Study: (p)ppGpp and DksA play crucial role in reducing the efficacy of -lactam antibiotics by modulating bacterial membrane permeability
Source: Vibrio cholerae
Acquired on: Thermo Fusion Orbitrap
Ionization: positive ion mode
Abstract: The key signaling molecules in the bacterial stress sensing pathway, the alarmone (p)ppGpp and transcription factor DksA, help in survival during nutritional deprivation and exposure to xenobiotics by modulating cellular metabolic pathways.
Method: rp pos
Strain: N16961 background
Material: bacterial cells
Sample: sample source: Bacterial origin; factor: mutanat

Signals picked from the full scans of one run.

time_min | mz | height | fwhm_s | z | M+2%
1.31 | 306.300 | 1.4e4 | 55 | - | -
1.31 | 130.965 | 1.2e4 | 14 | - | -
1.31 | 455.186 | 7.3e3 | 7 | - | -
1.31 | 309.089 | 7.0e3 | 11 | - | -
1.31 | 172.977 | 5.3e3 | 41 | - | -
1.31 | 346.047 | 4.7e3 | 9 | - | -
1.31 | 147.014 | 4.5e3 | 28 | - | -
1.31 | 81.045 | 2.9e3 | 19 | - | -
1.34 | 251.070 | 3.6e4 | 11 | - | -
1.34 | 286.090 | 1.3e4 | 11 | - | -
1.34 | 303.166 | 9.9e3 | 11 | - | -
1.34 | 141.091 | 9.0e3 | 19 | - | -
1.34 | 289.151 | 6.8e3 | 18 | - | -
1.34 | 313.274 | 5.0e3 | 53 | - | -
1.34 | 221.059 | 4.6e3 | 18 | - | -
1.34 | 123.044 | 4.4e3 | 21 | - | -
1.34 | 179.049 | 4.2e3 | 9 | - | -
1.34 | 681.113 | 4.2e3 | 21 | - | -
1.34 | 352.055 | 4.0e3 | 11 | - | -
1.34 | 375.235 | 4.0e3 | 11 | - | -
1.37 | 104.053 | 3.4e4 | 9 | - | -
1.37 | 168.066 | 1.8e4 | 11 | - | -
1.37 | 172.040 | 1.4e4 | 7 | - | -
1.37 | 207.080 | 1.3e4 | 9 | - | -
1.37 | 166.053 | 6.7e3 | 9 | - | -
1.37 | 671.149 | 6.5e3 | 7 | - | -
1.37 | 177.992 | 5.9e3 | 35 | - | -
1.37 | 276.108 | 4.2e3 | 23 | - | -
1.37 | 120.020 | 3.4e3 | 9 | - | -
1.40 | 148.043 | 1.8e4 | 11 | - | -
1.40 | 398.290 | 1.2e4 | 7 | - | -
1.40 | 145.134 | 1.2e4 | 11 | - | -
1.40 | 384.275 | 8.2e3 | 7 | - | -
1.40 | 310.095 | 6.5e3 | 9 | - | -
1.40 | 96.045 | 5.8e3 | 7 | - | -
1.40 | 237.185 | 5.0e3 | 34 | - | -
1.40 | 410.254 | 4.8e3 | 7 | - | -
1.40 | 448.018 | 4.8e3 | 9 | - | -
1.40 | 193.122 | 4.7e3 | 11 | - | -
1.40 | 195.138 | 3.8e3 | 11 | - | -
